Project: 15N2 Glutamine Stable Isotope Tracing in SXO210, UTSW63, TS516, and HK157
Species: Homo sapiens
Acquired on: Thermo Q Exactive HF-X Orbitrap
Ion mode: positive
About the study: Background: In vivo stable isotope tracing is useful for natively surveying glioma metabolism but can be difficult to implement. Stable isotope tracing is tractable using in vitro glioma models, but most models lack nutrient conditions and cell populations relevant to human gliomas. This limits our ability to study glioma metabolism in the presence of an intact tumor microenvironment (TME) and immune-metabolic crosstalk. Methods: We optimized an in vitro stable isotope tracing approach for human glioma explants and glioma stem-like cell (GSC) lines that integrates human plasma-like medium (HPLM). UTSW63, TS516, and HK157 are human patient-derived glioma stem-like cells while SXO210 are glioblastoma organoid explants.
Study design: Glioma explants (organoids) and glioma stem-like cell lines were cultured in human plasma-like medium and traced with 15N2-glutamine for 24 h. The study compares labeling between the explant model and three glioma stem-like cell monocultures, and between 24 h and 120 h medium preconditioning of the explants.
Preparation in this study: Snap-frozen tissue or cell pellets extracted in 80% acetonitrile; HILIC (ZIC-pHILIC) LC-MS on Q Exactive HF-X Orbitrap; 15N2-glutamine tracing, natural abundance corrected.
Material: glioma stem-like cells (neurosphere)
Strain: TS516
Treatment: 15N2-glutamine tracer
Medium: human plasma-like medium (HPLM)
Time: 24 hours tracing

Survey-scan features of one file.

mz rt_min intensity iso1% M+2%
114.073 14.48 1.9e5 - -
402.178 14.48 1.6e5 - -
163.018 14.48 1.0e5 - -
495.881 14.48 5.8e4 - -
117.065 14.48 3.6e4 - -
294.918 14.48 2.8e4 - -
93.070 14.48 2.2e4 - -
257.967 14.50 1.5e5 - -
315.078 14.50 8.5e4 - -
122.056 14.50 5.9e4 - -
202.068 14.50 3.6e4 - -
251.054 14.50 3.6e4 - -
122.089 14.50 3.2e4 - -
139.111 14.65 3.8e4 - -
149.044 14.69 9.4e4 - -
73.047 14.69 2.8e4 - -
73.047 14.73 7.1e4 - -
144.023 14.79 3.5e4 - -
120.023 14.79 2.9e4 - -
149.044 14.81 2.2e5 - -
145.007 14.81 3.7e4 - -
221.089 14.81 2.7e4 - -
269.975 14.84 2.3e4 - -
132.076 14.92 2.6e5 - -
147.076 14.94 6.5e4 - -
148.060 14.94 4.2e4 - -
221.076 14.96 3.1e4 - -
224.828 15.04 3.8e4 - -
133.085 15.04 2.7e4 - -
256.121 15.04 2.2e4 - -
85.039 15.06 2.5e4 - -
84.081 15.08 2.4e5 - -
124.087 15.08 2.0e5 - -
73.047 15.08 1.4e5 - -
83.060 15.08 9.0e4 - -
98.071 15.08 6.6e4 - -
123.079 15.08 6.5e4 - -
241.098 15.08 2.2e4 - -
224.066 15.08 2.2e4 - -
107.060 15.08 2.2e4 - -
371.086 15.10 3.3e4 - -
184.073 15.10 3.1e4 - -
87.080 15.10 2.2e4 - -
136.061 15.18 6.9e4 - -
312.137 15.18 5.6e4 - -
120.084 15.18 2.4e4 - -
73.065 15.20 5.5e4 - -
359.063 15.22 2.8e4 - -
162.033 15.23 2.5e5 - -
358.065 15.23 6.1e4 - -
295.008 15.23 3.7e4 - -
206.102 15.25 5.4e4 - -
348.069 15.25 3.6e4 - -
297.106 15.25 3.2e4 - -
295.091 15.25 3.1e4 - -
115.073 15.25 2.3e4 - -
224.080 15.27 7.1e4 - -
175.118 15.29 7.8e4 - -
221.077 15.29 6.7e4 - -
371.086 15.29 4.0e4 - -
221.064 15.29 3.1e4 - -
189.091 15.29 2.6e4 - -
238.114 15.29 2.6e4 - -
268.977 15.29 2.4e4 - -
221.022 15.31 8.3e4 - -
312.137 15.31 6.4e4 - -
221.101 15.31 3.8e4 - -
251.094 15.31 3.2e4 - -
121.007 15.31 2.2e4 - -
172.152 15.33 2.2e4 - -
221.092 15.35 7.9e4 - -
388.153 15.35 4.4e4 - -
300.860 15.35 3.5e4 - -
77.071 15.35 2.8e4 - -
313.130 15.37 1.5e5 - -
330.157 15.37 6.8e4 - -
99.080 15.37 4.3e4 - -
406.172 15.37 2.9e4 - -
132.083 15.39 9.0e4 - -
371.123 15.39 3.7e4 - -
299.078 15.39 3.6e4 - -
227.039 15.41 1.6e5 - -
240.097 15.41 1.4e5 - -
221.023 15.41 1.2e5 - -
153.127 15.41 9.9e4 - -
300.858 15.41 3.7e4 - -
312.132 15.43 1.9e5 - -
388.126 15.43 1.7e5 - -
329.159 15.43 1.1e5 - -
187.029 15.43 8.6e4 - -
133.085 15.43 8.3e4 - -
375.094 15.43 7.2e4 - -
266.998 15.43 5.9e4 - -
129.091 15.43 4.4e4 - -
111.080 15.43 4.2e4 - -
100.039 15.43 4.0e4 - -
240.094 15.45 3.1e5 13 -
198.097 15.45 2.5e5 - -
147.065 15.45 2.5e5 - -
143.106 15.45 2.3e5 - -
